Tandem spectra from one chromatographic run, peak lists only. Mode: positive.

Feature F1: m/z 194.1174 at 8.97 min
over 25%: 135.0425, 194.1149. 5 to 25%: 98.9821, 107.9566, 109.9244, 130.9994, 134.9230, 148.0901, 165.0587, 185.0331.

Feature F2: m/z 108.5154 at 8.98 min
over 25%: 86.0044, 87.0034, 88.0027, 89.9497, 96.0019.

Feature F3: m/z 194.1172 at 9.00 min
over 25%: 135.0425, 194.1152. 5 to 25%: 107.0689, 139.9181, 151.9330, 152.9474, 166.0119, 169.9568, 177.0655, 180.0099.

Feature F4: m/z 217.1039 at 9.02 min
over 25%: 149.0102, 217.1029. 5 to 25%: 100.0376, 133.9261, 174.9538, 181.0916, 195.0113, 196.1163, 197.1141, 215.1270.

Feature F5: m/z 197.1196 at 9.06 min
over 25%: 95.0842, 130.9997, 133.0986, 149.0098. 5 to 25%: 79.0503, 131.9515, 167.0304, 172.9794, 175.1435, 197.1198.

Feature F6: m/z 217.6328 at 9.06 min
over 25%: 95.0810, 131.0004, 149.0121, 167.0188, 197.1214, 206.1252. 5 to 25%: 93.0680, 107.0798, 123.1170, 215.1437.

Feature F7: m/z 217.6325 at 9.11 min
over 25%: 131.0005, 149.0119, 197.1172, 206.1239. 5 to 25%: 81.0680, 95.0836, 118.9997, 121.0999, 167.0213, 215.1260.

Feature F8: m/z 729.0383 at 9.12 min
over 25%: 374.2595, 377.2663. 5 to 25%: 374.7608, 375.2638, 378.2690, 551.3974, 551.8958. up to 5%: 243.1432, 375.7635, 552.4017.

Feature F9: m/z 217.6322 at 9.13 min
over 25%: 131.0002, 149.0109, 197.1207, 206.1244. 5 to 25%: 91.0538, 95.0797, 167.0213, 186.1260, 207.1304, 215.1307.

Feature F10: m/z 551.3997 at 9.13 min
over 25%: 374.2588, 374.7608. 5 to 25%: 131.0004, 149.0106, 206.1218, 243.1422, 244.1471, 319.1923, 337.2012, 375.2636.

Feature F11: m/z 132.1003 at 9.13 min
over 25%: 86.0931, 132.1006. 5 to 25%: 87.0985, 114.0869, 121.9608, 123.9618.

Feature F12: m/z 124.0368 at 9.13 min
over 25%: 124.0367. 5 to 25%: 113.9615.

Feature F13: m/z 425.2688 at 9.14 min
over 25%: 374.2606, 425.2718. 5 to 25%: 117.0243, 234.1581, 248.1402, 279.1499, 323.3920, 337.1999, 337.2834, 393.2458.

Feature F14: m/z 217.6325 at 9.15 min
over 25%: 131.0005, 149.0096, 197.1178, 206.1247. 5 to 25%: 81.0700, 82.0708, 119.0845, 125.0939, 167.0214, 185.1346.

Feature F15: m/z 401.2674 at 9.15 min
over 25%: 399.3033, 401.2694. 5 to 25%: 189.0055, 221.0772, 236.0369, 311.2929, 313.2726, 359.1758, 374.2666, 388.7711.

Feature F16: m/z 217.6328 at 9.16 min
over 25%: 149.0091, 197.1190, 206.1244. 5 to 25%: 83.0822, 95.0814, 109.1037, 131.0000, 167.0240, 185.0171, 192.1182.

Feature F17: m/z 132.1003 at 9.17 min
over 25%: 86.0938, 132.1004. 5 to 25%: 87.1030, 111.0207, 113.9667, 115.9494, 121.9649.

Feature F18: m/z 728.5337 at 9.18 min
over 25%: 374.2590, 377.2650. 5 to 25%: 337.2035, 374.7585, 378.2688, 551.3971, 551.8969. up to 5%: 197.1189, 319.1916, 552.4001.

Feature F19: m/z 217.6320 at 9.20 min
over 25%: 130.9996, 149.0108, 197.1185, 206.1253. 5 to 25%: 81.0671, 93.0647, 95.0836, 121.1003, 167.0202, 215.1308.

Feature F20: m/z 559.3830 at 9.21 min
over 25%: 263.2381, 333.1535, 335.1693, 336.1737, 382.2455, 383.2458, 384.2417, 409.2038, 557.3748, 559.3904.

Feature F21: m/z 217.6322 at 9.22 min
over 25%: 130.9991, 149.0111, 167.0233, 197.1183, 206.1226. 5 to 25%: 79.0522, 81.0668, 95.0816, 121.0986, 207.1291.

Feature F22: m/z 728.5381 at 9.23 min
over 25%: 374.2589, 377.2664. 5 to 25%: 337.2053, 374.7599, 378.2706, 551.3962, 551.8989. up to 5%: 319.1964, 375.2622, 552.3998.

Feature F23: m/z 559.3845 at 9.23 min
over 25%: 263.2383, 333.1630, 335.1671, 382.7427, 383.2418, 384.2446, 384.7419, 409.2031, 411.1993, 557.3857.

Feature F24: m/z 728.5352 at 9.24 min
over 25%: 374.2575, 377.2656. 5 to 25%: 337.2047, 374.7606, 375.2643, 378.2673, 551.3984, 551.9010, 552.3981. up to 5%: 319.1941.

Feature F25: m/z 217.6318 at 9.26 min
over 25%: 149.0103, 197.1188, 206.1234. 5 to 25%: 81.0664, 95.0826, 123.1155, 131.0000, 167.0235, 207.1279. up to 5%: 215.1355.

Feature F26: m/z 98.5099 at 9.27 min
over 25%: 87.0038, 96.0049, 97.0066.

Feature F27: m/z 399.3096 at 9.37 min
over 25%: 399.3134. 5 to 25%: 140.1228, 149.1265, 223.0944, 237.8760, 338.1156, 354.9834, 379.3157, 381.1938, 388.2538.

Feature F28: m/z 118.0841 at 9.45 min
over 25%: 118.0838. 5 to 25%: 94.9425, 114.0344, 115.0083.

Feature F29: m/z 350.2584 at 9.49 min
over 25%: 130.9997, 350.2554. 5 to 25%: 112.0261, 149.0153, 194.0993, 211.0446, 223.0479, 313.2068, 331.2275, 332.2184.

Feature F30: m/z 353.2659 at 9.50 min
over 25%: 351.2602, 353.2643. 5 to 25%: 83.0819, 112.0257, 113.0296, 179.1014, 262.2305, 291.0416, 350.7485, 351.1710.

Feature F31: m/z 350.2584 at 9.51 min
over 25%: 112.0258, 223.0464, 350.2583. 5 to 25%: 81.0685, 130.9967, 149.0129, 231.1437, 239.2339, 331.2162, 332.2209.

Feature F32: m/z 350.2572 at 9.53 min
over 25%: 350.2595. 5 to 25%: 112.0261, 121.0300, 149.0075, 184.9858, 223.0477, 231.1460, 239.2372, 313.2063, 331.2219.

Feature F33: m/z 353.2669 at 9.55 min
over 25%: 353.2650. 5 to 25%: 149.0184, 214.0572, 285.9358, 332.2140, 351.2629. up to 5%: 312.2268, 313.2232, 313.2908, 333.6768.

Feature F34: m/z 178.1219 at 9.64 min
over 25%: 178.1190. 5 to 25%: 119.0474, 121.0641, 121.9604, 135.0539, 135.9446, 153.9380, 155.9333, 167.0226.

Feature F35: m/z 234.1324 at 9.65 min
over 25%: 164.9865, 187.9979. 5 to 25%: 130.9978, 131.9713, 157.9934, 163.9834, 189.0033, 189.9996, 190.0327, 191.9632.

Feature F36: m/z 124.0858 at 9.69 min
over 25%: 124.0836. 5 to 25%: 84.0402.

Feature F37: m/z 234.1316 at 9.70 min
over 25%: 188.0020, 189.9998. 5 to 25%: 95.0814, 109.0937, 164.9834, 168.9393, 184.0468, 186.0028, 187.9719, 208.0063.

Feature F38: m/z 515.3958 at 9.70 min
over 25%: 350.2585, 350.7612, 515.3956. 5 to 25%: 142.0242, 231.1387, 331.2182, 351.2614, 387.2393, 513.3083, 513.3567.

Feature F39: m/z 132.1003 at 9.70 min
over 25%: 86.0948, 132.0999. 5 to 25%: 113.9507, 113.9632, 121.9626, 129.0263.

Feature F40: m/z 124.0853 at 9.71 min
over 25%: 124.0374, 124.0844. 5 to 25%: 123.0548, 123.0929, 123.9643.

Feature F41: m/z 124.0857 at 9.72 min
over 25%: 124.0844. 5 to 25%: 84.0586, 108.0621.

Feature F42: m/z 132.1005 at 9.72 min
over 25%: 86.0933, 132.0995. 5 to 25%: 87.0911, 88.0094, 113.9594, 114.0566, 121.9632. up to 5%: 109.9360, 123.9637.

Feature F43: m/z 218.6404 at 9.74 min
over 25%: 149.0137, 207.1322. 5 to 25%: 84.0908, 109.1067, 112.9896, 131.0003, 151.1443, 167.0261, 216.1363, 217.1018.

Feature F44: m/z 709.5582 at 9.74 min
over 25%: 353.2663, 379.2817. 5 to 25%: 354.2707, 376.2847, 380.2851. up to 5%: 351.2483, 352.2131, 363.2592, 528.3935, 706.4945.

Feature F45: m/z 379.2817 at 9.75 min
over 25%: 379.2805. 5 to 25%: 376.7726, 377.2753. up to 5%: 83.0825, 130.9974, 155.0104, 322.2077, 339.2118, 376.4138, 377.7760.

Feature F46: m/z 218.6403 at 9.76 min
over 25%: 130.9998, 149.0127, 167.0201, 207.1327. 5 to 25%: 81.0680, 185.0284, 192.1373, 212.1404, 216.1299, 217.1104.

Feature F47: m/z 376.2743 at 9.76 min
over 25%: 339.2197, 376.2722. 5 to 25%: 112.0268, 130.9997, 149.0132, 223.0472, 244.1506, 339.2977, 340.2256, 357.2290.

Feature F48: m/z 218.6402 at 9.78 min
over 25%: 130.9988, 149.0081, 167.0193, 207.1329, 217.0956. 5 to 25%: 121.1043, 174.1263, 183.1353, 192.1308, 198.1189.

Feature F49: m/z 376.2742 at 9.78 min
over 25%: 112.0264, 376.2737. 5 to 25%: 97.0982, 130.9991, 223.0490, 244.1504, 321.2091, 339.2193. up to 5%: 339.2905, 357.2278.

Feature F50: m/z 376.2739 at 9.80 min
over 25%: 112.0264, 376.2740. 5 to 25%: 130.9970, 135.1145, 149.0110, 223.0478, 244.1480, 321.2105, 339.2191, 339.2908.

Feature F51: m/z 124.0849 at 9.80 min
over 25%: 124.0397, 124.0857. 5 to 25%: 123.0508, 123.0920.

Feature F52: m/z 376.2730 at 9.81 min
over 25%: 376.2734. 5 to 25%: 112.0262, 131.0013, 223.0473, 244.1530, 265.2540, 321.2068, 339.2203, 357.2298. up to 5%: 374.2868.

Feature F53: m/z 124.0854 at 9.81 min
over 25%: 124.0848. 5 to 25%: 78.0329, 84.0426, 119.0069, 122.0207.

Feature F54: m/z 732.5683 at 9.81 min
over 25%: 379.2809. 5 to 25%: 376.2728, 376.7773, 380.2858, 554.4230, 554.9210. up to 5%: 244.1500, 555.4245.

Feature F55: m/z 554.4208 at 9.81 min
over 25%: 376.2745, 376.7753. 5 to 25%: 112.0286, 244.1501, 339.2226, 357.2326, 377.2782. up to 5%: 259.1227, 376.2346, 552.4105.

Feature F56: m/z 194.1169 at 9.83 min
over 25%: 135.0429, 194.1157. 5 to 25%: 82.0726, 83.0840, 151.9439, 152.9492, 153.9501, 162.0594, 166.9857, 169.9634.

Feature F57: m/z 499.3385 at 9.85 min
over 25%: 140.0665, 499.3389. 5 to 25%: 497.2759. up to 5%: 206.1226, 372.2056, 441.2241, 453.2066, 496.3568, 497.3515, 497.4182.

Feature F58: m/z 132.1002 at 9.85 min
over 25%: 86.0941, 132.1009. 5 to 25%: 86.1189, 109.0161, 114.0380, 115.9636, 121.9575.

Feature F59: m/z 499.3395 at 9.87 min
over 25%: 499.3387. 5 to 25%: 140.0677, 497.2819. up to 5%: 103.8768, 141.0710, 390.9416, 481.3319, 482.3351, 496.4138, 497.3571.

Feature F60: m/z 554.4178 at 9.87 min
over 25%: 376.2746, 376.7755. 5 to 25%: 112.0288, 244.1526, 339.2231, 340.2236, 357.2359, 377.2752, 377.7807, 554.4185.

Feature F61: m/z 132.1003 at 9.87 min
over 25%: 86.0932, 121.9654, 132.1009. 5 to 25%: 111.0201, 115.9579. up to 5%: 113.9638.

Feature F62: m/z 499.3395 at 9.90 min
over 25%: 140.0672, 499.3391. 5 to 25%: 497.2785, 497.4297. up to 5%: 141.0715, 155.0087, 334.1135, 411.2376, 414.2275, 496.4197.

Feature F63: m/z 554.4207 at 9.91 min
over 25%: 339.2216, 376.2758, 376.7770. 5 to 25%: 223.0496, 244.1520, 321.2088, 357.2322, 377.2783, 395.2395, 554.4274.

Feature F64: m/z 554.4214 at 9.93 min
over 25%: 339.2197, 376.2736, 376.7738, 554.4213. 5 to 25%: 207.1289, 223.0465, 244.1526, 340.2253, 357.2283, 377.2754.

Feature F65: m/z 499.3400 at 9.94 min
over 25%: 140.0669, 497.2759, 499.3360. 5 to 25%: 237.1237, 336.8683, 339.2193, 406.2196, 441.2260, 497.3487, 497.4218.

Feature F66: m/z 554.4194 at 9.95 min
over 25%: 339.2198, 376.2753, 376.7760, 554.4203. 5 to 25%: 112.0270, 149.0104, 244.1515, 321.2074, 357.2325, 377.2747.

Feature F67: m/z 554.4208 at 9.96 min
over 25%: 339.2235, 376.2739, 376.7713. 5 to 25%: 121.0993, 131.0005, 244.1486, 321.2131, 357.2357, 377.7826, 395.2453.

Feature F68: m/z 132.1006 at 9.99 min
over 25%: 86.0931, 132.1003. 5 to 25%: 98.0180, 115.9660, 121.0216, 121.9633, 122.9631, 123.9608. up to 5%: 89.0112.

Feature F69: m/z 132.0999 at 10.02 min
over 25%: 86.0947, 132.1008. 5 to 25%: 87.0971, 113.9579, 121.9625. up to 5%: 90.0542, 115.9594, 117.9607.

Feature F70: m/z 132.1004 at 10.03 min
over 25%: 86.0942, 132.1003. 5 to 25%: 87.0937, 97.0101, 113.9635. up to 5%: 121.9617.

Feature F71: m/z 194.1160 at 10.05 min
over 25%: 135.0396, 194.1149. 5 to 25%: 83.0749, 108.9579, 124.0750, 153.1078, 153.9477, 161.9491, 170.9402, 171.9586.

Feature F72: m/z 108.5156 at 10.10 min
over 25%: 87.0026, 97.5121, 98.5101. 5 to 25%: 77.4976, 89.5011, 96.0081, 98.8076, 99.1492, 108.5147. up to 5%: 96.5034.

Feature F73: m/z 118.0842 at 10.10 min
over 25%: 118.0843. 5 to 25%: 94.9410, 103.9535, 112.9532.

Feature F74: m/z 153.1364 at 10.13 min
over 25%: 153.1367. 5 to 25%: 111.0650, 129.9740, 135.1214.

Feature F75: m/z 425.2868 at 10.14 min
over 25%: 425.2856. 5 to 25%: 99.0298, 123.1154, 149.0946, 151.0751, 165.0922, 345.2887, 371.2911, 381.4021, 389.1734.

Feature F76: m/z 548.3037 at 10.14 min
over 25%: 119.0834, 531.2723. 5 to 25%: 133.0668, 263.1268, 307.1241, 397.2013, 411.1819, 532.2766, 545.3472, 546.3599.

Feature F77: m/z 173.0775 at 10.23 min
over 25%: 173.0775. 5 to 25%: 74.9339, 117.0574, 130.0614, 133.9263, 149.9504, 151.9330, 154.9702, 157.0392, 167.9677.

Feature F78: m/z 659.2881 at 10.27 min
over 25%: 659.2864. 5 to 25%: 339.2897. up to 5%: 210.0202, 217.1154, 248.1855, 337.0255, 340.2852, 382.2340, 657.3951, 657.4637.

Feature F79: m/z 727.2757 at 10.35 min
over 25%: 659.2831, 660.2905, 727.2728. 5 to 25%: 637.2993, 661.3007, 723.8868, 724.4440, 725.4292, 725.4910, 725.5533.

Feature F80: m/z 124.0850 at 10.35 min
over 25%: 124.0846. 5 to 25%: 113.9603. up to 5%: 84.0524, 107.0584.

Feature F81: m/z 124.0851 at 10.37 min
over 25%: 124.0851. 5 to 25%: 84.0793.

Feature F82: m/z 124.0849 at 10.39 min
over 25%: 124.0835. 5 to 25%: 78.0302, 105.9318. up to 5%: 80.0472, 83.0604, 101.9874, 115.9612.

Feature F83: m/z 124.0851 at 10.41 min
over 25%: 123.9618, 124.0369, 124.0847. 5 to 25%: 123.0867. up to 5%: 123.0522.

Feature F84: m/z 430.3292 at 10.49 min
over 25%: 120.0787, 166.0849, 430.3351. 5 to 25%: 149.0599, 165.9400, 217.1394, 231.0623, 330.2483, 384.3160, 428.3164.

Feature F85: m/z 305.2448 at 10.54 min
over 25%: 305.2434. 5 to 25%: 212.2405, 234.0721, 265.0879, 275.0714, 303.1566. up to 5%: 303.3092.

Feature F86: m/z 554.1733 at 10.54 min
over 25%: 223.0632, 225.0457, 285.0076, 297.0852, 299.0614, 355.0685, 371.1018. 5 to 25%: 224.0621, 281.0546, 551.3588.

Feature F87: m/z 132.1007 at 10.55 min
over 25%: 86.0944, 132.0998. 5 to 25%: 106.0151, 115.9565, 121.9629, 123.9676. up to 5%: 87.0980, 121.9453, 122.9619.

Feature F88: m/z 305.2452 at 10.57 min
over 25%: 305.2444. 5 to 25%: 289.2496. up to 5%: 121.0912, 163.1414, 202.1249, 212.2314, 254.1176, 273.2166, 282.8714, 303.1006.

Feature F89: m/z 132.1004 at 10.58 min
over 25%: 86.0943, 132.0992. 5 to 25%: 103.9510, 106.0107, 116.9642, 120.0219, 121.9445, 121.9637. up to 5%: 87.9288, 94.9900.

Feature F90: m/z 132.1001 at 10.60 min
over 25%: 86.0938, 121.9635, 132.1012. 5 to 25%: 79.0001, 88.1053, 123.9668. up to 5%: 103.9539, 115.9617, 126.9463, 127.9262.

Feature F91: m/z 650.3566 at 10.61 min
over 25%: 650.3583. 5 to 25%: 204.0864, 213.1222, 219.0199, 467.7905, 510.4892, 647.3922, 647.4717, 647.4999, 648.4660.

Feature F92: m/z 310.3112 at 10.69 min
over 25%: 310.3128. 5 to 25%: 86.0565, 97.0991, 124.1226, 125.0445, 125.0954, 148.0894, 195.1790, 282.8278, 293.2912.

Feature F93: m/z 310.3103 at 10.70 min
over 25%: 310.3130. 5 to 25%: 85.0984, 128.8504, 135.1099, 142.1214, 174.9908, 207.1733, 221.1189, 247.2387, 275.2862.

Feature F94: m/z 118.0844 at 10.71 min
over 25%: 118.0852. up to 5%: 107.9408.

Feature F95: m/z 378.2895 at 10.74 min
over 25%: 219.2043, 356.8795, 376.3314, 378.2907. 5 to 25%: 145.0418, 267.2622, 293.7978, 303.1676, 339.1559, 355.2546.

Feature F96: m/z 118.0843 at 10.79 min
over 25%: 118.0850. 5 to 25%: 76.9311, 92.9437.

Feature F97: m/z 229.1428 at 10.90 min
over 25%: 229.1402. 5 to 25%: 80.9461, 147.9559, 163.9600, 180.1297, 181.9731, 184.9746, 190.0973, 200.9765, 204.9656.

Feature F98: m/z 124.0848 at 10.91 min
over 25%: 124.0851. up to 5%: 115.9422, 116.9719, 119.9534.

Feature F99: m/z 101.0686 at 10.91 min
over 25%: 98.0032, 101.0702. 5 to 25%: 84.9925, 88.9980, 90.0002, 99.0086.

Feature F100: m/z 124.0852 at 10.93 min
over 25%: 124.0848. up to 5%: 78.0218, 82.9406, 115.9618, 116.9708.

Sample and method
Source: Mus musculus
Acquired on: maXis
Preparation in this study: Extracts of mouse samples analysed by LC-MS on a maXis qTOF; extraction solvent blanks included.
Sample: genotype: Iga knockout; model: MUP-uPA
Dataset: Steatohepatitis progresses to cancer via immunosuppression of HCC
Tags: HCC, NAFLD, NASH
Repository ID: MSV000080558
